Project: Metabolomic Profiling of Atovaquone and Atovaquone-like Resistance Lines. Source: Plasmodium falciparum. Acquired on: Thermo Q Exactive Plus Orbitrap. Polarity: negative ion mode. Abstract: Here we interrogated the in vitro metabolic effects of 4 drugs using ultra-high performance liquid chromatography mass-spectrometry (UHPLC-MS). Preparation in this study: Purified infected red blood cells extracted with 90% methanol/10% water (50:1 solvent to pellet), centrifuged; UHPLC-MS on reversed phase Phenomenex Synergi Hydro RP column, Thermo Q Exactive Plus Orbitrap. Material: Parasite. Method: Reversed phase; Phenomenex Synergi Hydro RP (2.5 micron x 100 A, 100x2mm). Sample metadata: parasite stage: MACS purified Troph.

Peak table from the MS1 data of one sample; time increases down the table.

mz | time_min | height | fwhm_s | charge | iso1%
130.102 | 2.44 | 2.1e5 | 5 | 1 | 8
390.168 | 2.44 | 1.2e5 | 10 | - | -
96.970 | 2.45 | 6.3e5 | 11 | - | -
135.045 | 2.48 | 9.9e4 | 73 | - | -
294.093 | 2.50 | 3.3e5 | 16 | - | -
231.135 | 2.50 | 2.3e5 | 5 | 1 | 12
198.075 | 2.50 | 2.2e5 | 16 | 1 | 10
373.209 | 2.50 | 1.6e5 | 4 | 1 | 19
370.080 | 2.50 | 1.2e5 | 15 | - | -
198.932 | 2.50 | 1.0e5 | 7 | - | -
299.006 | 2.51 | 2.3e5 | 7 | 1 | 8
333.049 | 2.55 | 2.2e5 | 6 | 1 | 11
415.124 | 2.55 | 1.8e5 | 15 | 1 | 16
288.076 | 2.56 | 5.6e5 | 23 | - | -
359.150 | 2.57 | 2.9e5 | 7 | 1 | 16
130.102 | 2.57 | 2.5e5 | 3 | - | -
303.119 | 2.57 | 1.0e5 | 4 | - | -
303.041 | 2.58 | 2.3e5 | 10 | - | -
281.137 | 2.58 | 1.8e5 | 5 | 1 | 10
192.105 | 2.58 | 1.1e5 | 5 | 1 | 18
130.069 | 2.58 | 1.0e5 | 6 | 1 | 17
436.240 | 2.59 | 3.1e5 | 5 | 1 | 19
130.072 | 2.59 | 2.8e5 | 3 | - | -
299.138 | 2.59 | 2.3e5 | 6 | 1 | 15
118.927 | 2.59 | 2.2e5 | 45 | - | -
576.283 | 2.59 | 2.2e5 | 5 | 1 | 26
363.062 | 2.59 | 1.5e5 | 11 | 1 | 19
505.209 | 2.59 | 1.3e5 | 6 | 1 | 27
430.223 | 2.60 | 2.3e5 | 6 | 1 | 25
310.151 | 2.61 | 2.4e5 | 8 | - | -
434.136 | 2.61 | 2.1e5 | 6 | 1 | 17
374.115 | 2.61 | 1.2e5 | 6 | - | -
222.135 | 2.62 | 3.4e5 | 9 | 1 | 10
131.084 | 2.62 | 3.2e5 | 8 | 1 | 9
486.220 | 2.62 | 3.1e5 | 5 | 1 | 18
480.203 | 2.62 | 1.7e5 | 6 | 1 | 24
251.161 | 2.62 | 1.2e5 | 8 | - | -
293.172 | 2.62 | 1.1e5 | 9 | - | -
129.876 | 2.62 | 1.1e5 | 5 | - | -
331.116 | 2.62 | 9.9e4 | 5 | - | -
349.117 | 2.62 | 1.5e5 | 6 | 1 | 15
100.934 | 2.63 | 2.8e5 | 75 | - | -
238.025 | 2.63 | 1.3e5 | 9 | - | -
181.064 | 2.63 | 1.2e5 | 8 | - | -
396.189 | 2.63 | 1.1e5 | 5 | 1 | 21
192.105 | 2.63 | 9.2e4 | 4 | - | -
114.934 | 2.64 | 4.7e5 | 81 | - | -
118.927 | 2.64 | 2.8e5 | 44 | - | -
536.199 | 2.64 | 1.5e5 | 6 | 1 | 34
586.178 | 2.64 | 1.3e5 | 5 | 1 | 35
530.182 | 2.64 | 1.0e5 | 6 | 1 | 28
130.114 | 2.64 | 1.0e5 | 4 | - | -
276.054 | 2.65 | 6.7e5 | 9 | 1 | 10
115.921 | 2.65 | 4.5e5 | 93 | - | -
130.103 | 2.65 | 2.1e5 | 2 | 1 | 12
399.096 | 2.65 | 1.9e5 | 5 | 1 | 25
163.040 | 2.65 | 1.5e5 | 7 | - | -
487.252 | 2.65 | 1.5e5 | 6 | 1 | 24
278.043 | 2.66 | 2.4e5 | 8 | - | -
300.025 | 2.67 | 1.4e5 | 9 | 1 | 13
319.984 | 2.68 | 2.4e5 | 9 | 1 | 7
409.129 | 2.68 | 1.0e5 | 8 | 1 | 23
272.114 | 2.69 | 1.1e5 | 8 | - | -
415.146 | 2.69 | 1.0e5 | 9 | 1 | 22
338.056 | 2.72 | 1.7e5 | 8 | - | -
191.073 | 2.72 | 1.2e5 | 21 | - | -
344.073 | 2.73 | 1.2e5 | 6 | 1 | 15
135.045 | 2.78 | 9.8e4 | 9 | - | -
217.083 | 2.79 | 2.8e5 | 9 | 1 | 8
271.055 | 2.79 | 1.9e5 | 12 | - | -
288.108 | 2.79 | 1.4e5 | 7 | 1 | 11
215.140 | 2.79 | 1.4e5 | 7 | 1 | 11
338.087 | 2.79 | 1.1e5 | 6 | 1 | 18
316.105 | 2.80 | 1.4e5 | 6 | - | -
233.078 | 2.82 | 5.0e5 | 8 | 1 | 9
260.089 | 2.82 | 3.0e5 | 8 | 1 | 11
288.977 | 2.82 | 1.5e5 | 10 | - | -
254.990 | 2.82 | 1.0e5 | 9 | - | -
274.949 | 2.84 | 2.2e5 | 9 | - | -
271.070 | 2.84 | 2.0e5 | 6 | 1 | 13
192.990 | 2.84 | 9.6e4 | 9 | - | -
92.025 | 2.85 | 3.3e5 | 7 | - | -
293.021 | 2.85 | 2.9e5 | 9 | 1 | 10
347.072 | 2.85 | 2.8e5 | 7 | - | -
136.028 | 2.85 | 2.6e5 | 8 | 1 | 7
233.008 | 2.85 | 1.7e5 | 9 | 1 | 9
375.024 | 2.85 | 1.1e5 | 10 | - | -
375.055 | 2.86 | 1.4e5 | 6 | 1 | 14
299.037 | 2.88 | 2.4e5 | 10 | - | -
411.107 | 2.88 | 9.5e4 | 5 | - | -
460.180 | 2.89 | 1.2e5 | 9 | 1 | 17
335.090 | 2.91 | 1.9e5 | 7 | 1 | 11
134.047 | 2.93 | 4.8e5 | 7 | 1 | 7
246.073 | 2.93 | 3.8e5 | 9 | 1 | 9
181.072 | 2.93 | 3.8e5 | 11 | - | -
285.070 | 2.96 | 1.1e5 | 7 | - | -
203.973 | 2.99 | 1.4e5 | 33 | - | -
301.065 | 2.99 | 1.1e5 | 7 | - | -
96.970 | 3.00 | 7.2e5 | 51 | - | -
130.944 | 3.00 | 5.1e5 | 42 | - | -
